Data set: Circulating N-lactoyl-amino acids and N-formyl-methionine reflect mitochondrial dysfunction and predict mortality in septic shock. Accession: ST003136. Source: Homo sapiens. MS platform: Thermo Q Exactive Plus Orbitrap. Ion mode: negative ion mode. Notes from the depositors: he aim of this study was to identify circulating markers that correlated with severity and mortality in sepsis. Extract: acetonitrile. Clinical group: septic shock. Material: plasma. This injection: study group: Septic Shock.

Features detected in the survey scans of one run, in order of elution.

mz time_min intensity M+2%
269.212 1.46 8.9e5 -
246.992 1.46 6.9e5 -
218.997 1.46 5.1e5 -
144.046 1.46 4.8e5 -
188.986 1.46 4.1e5 -
343.176 1.46 4.0e5 -
181.087 1.46 3.1e5 -
445.333 1.46 2.8e5 -
126.017 1.46 2.4e5 -
281.140 1.46 2.3e5 -
225.113 1.46 2.2e5 -
239.060 1.46 2.2e5 -
261.007 1.46 2.2e5 -
193.090 1.46 2.0e5 -
283.155 1.46 2.0e5 -
227.129 1.46 2.0e5 -
79.956 1.46 1.8e5 -
223.098 1.46 1.6e5 -
223.134 1.46 1.4e5 -
573.453 1.46 1.3e5 -
222.158 1.46 1.3e5 -
109.029 1.46 1.3e5 -
285.135 1.46 1.2e5 -
73.030 1.48 1.0e6 -
293.213 1.48 8.0e5 -
126.030 1.48 7.7e5 -
267.197 1.48 6.0e5 -
185.155 1.48 4.1e5 -
892.607 1.48 3.5e5 -
258.044 1.48 3.4e5 -
299.150 1.48 3.3e5 -
146.025 1.48 3.0e5 -
593.479 1.48 2.5e5 -
97.030 1.48 2.3e5 -
291.125 1.48 2.2e5 -
149.134 1.48 1.9e5 -
291.197 1.48 1.9e5 -
185.082 1.48 1.8e5 -
207.103 1.48 1.7e5 -
139.077 1.48 1.7e5 -
